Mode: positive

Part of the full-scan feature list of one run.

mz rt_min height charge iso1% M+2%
153.960 0.05 5.1e0 - - -
159.976 0.06 1.1e1 - - -
135.947 0.08 9.5e0 - - -
155.006 0.09 3.1e1 - - -
145.934 0.09 1.4e1 - - -
128.957 0.12 2.9e1 - - -
100.512 0.12 7.0e0 - - -
107.074 0.13 6.1e0 - - -
135.951 0.14 1.6e1 - - -
160.990 0.14 9.1e0 - - -
114.965 0.15 1.2e1 - - -
195.922 0.16 7.1e0 - - -
100.935 0.16 6.1e0 - - -
220.057 0.16 5.3e0 - - -
118.944 0.17 9.1e0 - - -
118.948 0.18 1.2e1 - - -
102.091 0.19 1.8e1 - - -
185.984 0.19 1.6e1 - - -
241.894 0.19 1.1e1 - - -
149.961 0.20 6.1e0 - - -
142.966 0.21 1.7e1 - - -
111.972 0.22 6.6e0 - - -
201.010 0.23 1.3e1 - - -
184.984 0.24 7.1e0 - - -
131.937 0.24 6.1e0 - - -
102.095 0.25 2.0e1 - - -
145.938 0.25 2.4e1 - - -
163.940 0.28 7.1e0 - - -
106.997 0.28 5.1e0 - - -
107.082 0.29 6.1e0 - - -
159.966 0.30 5.6e0 - - -
117.939 0.31 1.7e1 - - -
185.987 0.33 2.2e1 - - -
144.967 0.35 5.5e0 - - -
186.958 0.36 1.7e1 - - -
107.954 0.37 6.1e0 - - -
155.012 0.38 1.8e1 - - -
182.959 0.38 8.7e0 - - -
156.006 0.38 5.1e0 - - -
117.937 0.39 1.7e1 - - -
139.971 0.39 1.6e1 - - -
118.950 0.39 1.3e1 - - -
149.954 0.40 5.7e0 - - -
137.967 0.41 8.1e0 - - -
102.091 0.41 1.9e1 - - -
128.957 0.42 3.0e1 - - -
135.949 0.42 1.7e1 - - -
107.955 0.44 1.1e1 - - -
114.971 0.44 8.3e0 - - -
130.968 0.45 2.6e1 - - -
163.946 0.45 9.1e0 - - -
223.075 0.45 7.1e0 - - -
236.939 0.46 6.0e0 - - -
111.975 0.47 6.5e0 - - -
155.007 0.48 2.9e1 - - -
135.952 0.49 1.5e1 - - -
186.963 0.50 2.3e1 - - -
118.944 0.50 1.5e1 - - -
117.940 0.51 1.8e1 - - -
185.992 0.54 2.0e1 - - -
160.995 0.56 7.1e0 - - -
100.936 0.56 6.1e0 - - -
202.016 0.57 6.1e0 - - -
149.953 0.59 6.6e0 - - -
155.005 0.61 2.9e1 - - -
111.027 0.61 8.1e0 - - -
263.869 0.61 8.1e0 - - -
158.965 0.63 4.3e1 - - -
130.971 0.63 2.8e1 - - -
138.973 0.63 6.1e0 - - -
139.964 0.63 1.7e1 - - -
102.092 0.64 1.6e1 - - -
163.944 0.64 6.1e0 - - -
113.017 0.69 1.6e1 - - -
308.899 0.70 1.0e1 - - -
703.791 0.71 4.1e1 - - -
446.836 0.71 4.1e1 - - -
298.942 0.71 4.0e1 - - -
110.267 0.71 3.9e1 - - -
451.904 0.71 3.4e1 - - -
758.829 0.71 2.3e1 - - -
872.810 0.71 1.9e1 - - -
681.812 0.71 1.6e1 - - -
611.895 0.72 4.4e1 - - -
583.902 0.72 3.7e1 - - -
754.867 0.72 3.6e1 - - -
105.006 0.72 3.5e1 - - -
133.000 0.72 3.2e1 - - -
753.860 0.72 3.0e1 - - -
871.805 0.72 2.1e1 - - -
369.873 0.72 1.8e1 - - -
110.312 0.72 1.6e1 - - -
400.827 0.72 8.1e0 - - -
450.910 0.73 4.5e1 - - -
171.073 0.73 4.1e1 - - -
301.907 0.73 3.9e1 - - -
497.917 0.73 3.7e1 - - -
263.941 0.73 3.7e1 - - -
133.003 0.73 3.2e1 - - -
117.950 0.73 2.9e1 - - -
785.825 0.73 2.5e1 - - -
156.012 0.73 2.2e1 - - -
284.050 0.73 1.9e1 - - -
145.947 0.73 1.4e1 - - -
472.868 0.85 3.7e1 - - -
131.056 0.85 4.3e1 - - -
285.017 0.86 2.7e1 - - -
320.966 0.87 2.9e1 - - -
520.925 0.87 1.9e1 - - -
203.056 0.90 2.9e1 - - -
513.122 0.90 3.2e1 - - -
264.027 0.93 4.7e1 - - -
115.042 0.94 3.4e1 - - -
149.066 0.94 2.3e1 - - -
900.198 0.95 4.1e1 - - -
189.044 0.95 3.4e1 - - -
561.204 0.95 3.1e1 - - -
1227.374 0.96 4.4e1 - - -
1551.493 0.96 4.2e1 - - -
1749.531 0.96 3.7e1 - - -
136.065 0.96 3.7e1 - - -
1569.469 0.96 3.1e1 1 82 -
1741.018 0.96 2.5e1 - - -
360.161 0.96 4.4e1 - - -
1578.464 0.96 4.1e1 - - -
867.770 0.96 3.7e1 - - -
697.223 0.96 2.7e1 - - -
1407.916 0.96 2.7e1 - - -
475.179 0.96 2.7e1 - - -
106.052 0.96 2.7e1 - - -
1054.825 0.96 2.7e1 - - -
1126.311 0.96 2.0e1 - - -
542.136 0.97 4.4e1 - - -
525.670 0.97 3.8e1 - - -
1080.281 0.97 3.1e1 - - -
247.044 0.98 3.6e1 - - -
293.064 0.98 3.5e1 - - -
354.103 0.98 3.1e1 - - -
306.015 0.98 2.7e1 - - -
382.704 0.98 2.0e1 - - -
541.642 0.98 1.9e1 - - -
219.104 0.99 4.7e1 - - -
1543.341 0.99 4.2e1 - - -
1201.230 0.99 3.9e1 - - -
836.122 1.00 3.5e1 - - -
708.227 1.00 3.1e1 - - -
397.047 1.00 3.0e1 - - -
1545.344 1.00 1.8e1 - - -
1118.242 1.00 1.7e1 - - -
289.103 1.01 2.8e1 - - -
777.129 1.01 3.9e1 - - -
1141.247 1.01 2.7e1 - - -
1202.252 1.01 2.4e1 - - -
797.134 1.02 4.6e1 - - -
874.070 1.02 2.7e1 - - -
836.136 1.03 3.4e1 - - -
477.164 1.03 1.8e1 - - -
494.017 1.03 1.8e1 - - -
141.965 1.03 1.2e1 - - -
138.053 1.05 1.6e1 - - -
102.091 1.05 1.3e1 - - -
860.115 1.05 1.0e1 - - -
324.026 1.06 2.1e1 - - -
455.010 1.07 2.0e1 - - -
889.079 1.07 1.2e1 - - -
115.045 1.07 1.7e1 - - -
486.037 1.07 1.7e1 - - -
105.112 1.07 8.1e0 - - -
558.095 1.08 1.8e1 - - -
219.036 1.08 1.7e1 - - -
738.147 1.10 3.3e1 - - -
530.069 1.10 1.7e1 - - -
359.972 1.10 9.1e0 - - -
451.047 1.11 1.4e1 - - -
349.073 1.11 1.0e1 - - -
569.033 1.11 7.1e0 - - -
157.018 1.12 2.9e1 - - -
350.012 1.12 1.3e1 - - -
127.042 1.12 3.3e1 - - -
348.076 1.12 2.9e1 - - -
433.021 1.12 2.0e1 - - -
495.013 1.12 2.0e1 - - -
231.966 1.12 1.0e1 - - -
393.983 1.13 1.3e1 - - -
161.048 1.13 1.0e1 - - -
361.999 1.14 2.9e1 - - -
143.038 1.14 1.8e1 - - -
776.090 1.14 1.0e1 - - -
673.167 1.14 6.1e0 - - -
139.042 1.16 2.5e1 - - -
189.046 1.16 2.2e1 - - -
495.020 1.16 2.0e1 - - -
335.089 1.17 6.1e0 - - -
503.213 1.17 5.1e0 - - -
276.000 1.18 4.6e1 - - -
378.023 1.18 1.2e1 - - -
448.173 1.18 6.1e0 - - -
128.956 1.19 1.8e1 - - -
514.129 1.20 2.3e1 - - -
305.142 1.20 9.1e0 - - -
322.085 1.21 1.8e1 - - -
145.050 1.21 1.1e1 - - -
523.986 1.22 6.1e0 - - -
275.995 1.23 4.1e1 - - -
365.111 1.24 3.6e1 - - -
397.051 1.25 2.2e1 - - -
306.009 1.25 1.7e1 - - -
113.967 1.26 2.5e1 - - -
115.041 1.26 2.0e1 - - -
136.063 1.26 1.6e1 - - -
259.966 1.26 1.5e1 - - -
141.026 1.26 6.1e0 - - -
145.970 1.27 8.0e0 - - -
104.109 1.29 3.2e1 - - -
229.981 1.29 8.1e0 - - -
333.984 1.29 7.6e0 - - -
115.045 1.29 2.8e1 - - -
101.028 1.29 1.4e1 - - -
495.008 1.29 1.3e1 - - -
386.033 1.30 2.3e1 - - -
109.028 1.30 1.3e1 - - -
439.023 1.30 1.3e1 - - -
129.023 1.30 1.2e1 - - -
233.995 1.30 9.1e0 - - -
602.066 1.30 8.1e0 - - -
382.091 1.31 3.8e1 - - -
643.171 1.32 1.3e1 - - -
408.001 1.32 1.0e1 - - -
322.088 1.33 2.4e1 - - -
143.034 1.34 3.3e1 - - -
104.111 1.34 2.4e1 - - -
124.043 1.34 2.1e1 - - -
128.951 1.34 1.6e1 - - -
405.009 1.34 8.7e0 - - -
125.028 1.34 2.6e1 - - -
244.994 1.34 2.0e1 - - -
123.004 1.34 1.0e1 - - -
275.998 1.35 3.5e1 - - -
497.024 1.35 1.1e1 - - -
322.093 1.37 3.4e1 - - -
102.099 1.37 1.2e1 - - -
602.083 1.37 9.1e0 - - -
219.132 1.38 9.0e0 - - -
365.099 1.39 2.0e1 - - -
107.075 1.40 5.6e0 - - -
307.025 1.40 1.4e1 - - -
383.080 1.40 1.2e1 - - -
469.983 1.40 1.2e1 - - -
209.032 1.40 7.0e0 - - -
106.053 1.40 6.3e0 - - -
161.047 1.41 5.1e0 - - -
104.055 1.43 2.6e1 - - -
134.045 1.43 2.4e1 - - -
151.061 1.43 1.0e1 - - -
155.004 1.44 1.6e1 - - -
158.968 1.45 1.5e1 - - -
130.967 1.45 1.5e1 - - -
431.973 1.45 2.0e1 - - -
170.016 1.45 1.7e1 - - -
123.056 1.45 1.5e1 - - -
115.038 1.45 1.4e1 - - -
145.050 1.45 1.0e1 - - -
404.963 1.46 6.1e0 - - -
185.950 1.47 1.0e1 - - -
664.120 1.49 4.1e1 - - -
212.950 1.50 9.1e0 - - -
227.021 1.51 3.9e1 - - -
322.088 1.51 3.6e1 - - -
437.035 1.51 6.3e0 - - -
141.020 1.51 3.6e1 - - -
452.983 1.51 2.4e1 - - -
263.966 1.51 2.3e1 - - -
123.010 1.51 1.8e1 - - -
189.042 1.51 1.4e1 - - -
428.040 1.52 2.1e1 - - -
426.016 1.52 1.6e1 - - -
442.985 1.52 1.4e1 - - -
140.012 1.52 9.1e0 - - -
147.032 1.53 2.6e1 - - -
229.157 1.53 1.7e1 - - -
201.958 1.54 2.8e1 - - -
394.981 1.54 2.3e1 - - -
175.033 1.54 2.2e1 - - -
102.094 1.54 2.2e1 - - -
147.078 1.54 1.2e1 - - -
683.930 1.54 9.1e0 - - -
322.592 1.55 1.4e1 - - -
588.067 1.56 1.8e1 - - -
215.026 1.56 1.9e1 - - -
115.043 1.56 1.1e1 - - -
114.974 1.56 5.8e0 - - -
107.075 1.58 6.1e0 - - -
130.048 1.59 2.4e1 - - -
143.960 1.59 1.6e1 - - -
188.095 1.61 9.1e0 - - -
155.005 1.62 1.7e1 - - -
125.024 1.62 7.6e0 - - -
169.017 1.62 2.2e1 - - -
143.965 1.63 2.0e1 - - -
147.075 1.63 1.1e1 - - -
139.959 1.64 7.7e0 - - -
158.967 1.67 2.6e1 - - -
102.093 1.67 1.8e1 - - -
147.083 1.67 8.9e0 - - -
263.022 1.67 6.5e0 - - -
211.965 1.68 3.0e1 - - -
228.971 1.68 2.8e1 - - -
338.089 1.68 2.1e1 - - -
568.157 1.68 1.0e1 - - -
145.965 1.69 1.0e1 - - -
391.010 1.69 1.0e1 - - -
148.062 1.71 1.0e1 - - -
673.187 1.72 1.4e1 - - -
104.112 1.72 8.1e0 - - -
229.972 1.73 1.2e1 - - -
187.113 1.73 7.1e0 - - -
155.001 1.73 2.3e1 - - -
130.970 1.73 1.7e1 - - -
143.037 1.74 1.7e1 - - -
101.021 1.74 7.1e0 - - -
127.045 1.75 2.6e1 - - -
170.085 1.75 2.2e1 - - -
261.061 1.75 7.1e0 - - -
158.965 1.76 3.6e1 - - -
117.942 1.76 1.0e1 - - -
115.969 1.76 8.1e0 - - -
166.061 1.77 4.4e1 - - -
121.068 1.77 3.7e1 - - -
152.061 1.77 1.5e1 - - -
206.018 1.78 8.1e0 - - -
182.085 1.78 4.1e1 - - -
147.049 1.78 1.9e1 - - -
152.068 1.78 7.1e0 - - -
160.110 1.78 7.1e0 - - -
538.130 1.79 3.8e1 - - -
190.073 1.79 2.7e1 - - -
106.050 1.79 8.1e0 - - -
385.087 1.80 3.4e1 - - -
516.122 1.80 1.5e1 - - -
349.045 1.80 8.1e0 - - -
129.024 1.80 7.1e0 - - -
131.051 1.80 6.1e0 - - -
172.062 1.81 2.5e1 - - -
148.061 1.81 1.3e1 - - -
313.578 1.81 1.3e1 - - -
115.044 1.82 1.2e1 - - -
142.966 1.82 7.1e0 - - -
337.603 1.82 6.1e0 - - -
111.025 1.83 7.9e0 - - -
241.159 1.84 2.0e1 - - -
381.082 1.84 1.5e1 - - -
143.037 1.84 6.1e0 - - -
158.968 1.84 4.2e1 - - -
128.956 1.84 2.0e1 - - -
159.032 1.85 1.6e1 - - -
186.963 1.85 1.3e1 - - -
113.969 1.86 3.8e1 - - -
229.156 1.88 3.5e1 - - -
615.156 1.88 3.4e1 - - -
298.571 1.88 2.3e1 - - -
667.068 1.88 2.1e1 - - -
102.095 1.88 2.0e1 - - -
269.570 1.88 1.2e1 - - -
145.964 1.88 1.1e1 - - -
485.127 1.89 2.0e1 - - -
243.056 1.89 7.4e0 - - -
275.024 1.89 2.6e1 - - -
259.041 1.89 2.3e1 - - -
219.054 1.90 1.8e1 - - -
104.110 1.90 5.6e0 - - -
130.973 1.91 2.1e1 - - -
142.050 1.92 2.4e1 - - -
247.132 1.92 2.4e1 - - -
107.071 1.92 7.6e0 - - -
131.041 1.92 6.9e0 - - -
117.023 1.92 5.1e0 - - -
169.021 1.93 4.3e1 - - -
158.968 1.93 3.8e1 - - -
145.015 1.94 1.8e1 - - -
169.016 1.95 4.2e1 - - -
128.958 1.95 2.1e1 - - -
114.971 1.95 7.9e0 - - -
515.133 1.95 7.1e0 - - -
115.964 1.95 6.1e0 - - -
700.121 1.96 3.3e1 1 44 -
121.068 1.98 1.5e1 - - -
139.965 1.98 9.1e0 - - -
127.045 1.98 7.1e0 - - -
229.157 2.00 3.2e1 - - -
115.042 2.01 1.4e1 - - -
512.090 2.01 1.3e1 - - -
457.163 2.01 1.3e1 - - -
128.955 2.02 2.1e1 - - -
275.988 2.03 8.1e0 - - -
116.071 2.04 2.0e1 - - -
142.960 2.04 5.2e0 - - -
779.295 2.08 8.1e0 - - -
700.128 2.09 2.7e1 - - -
136.071 2.09 9.6e0 - - -
139.961 2.09 7.1e0 - - -
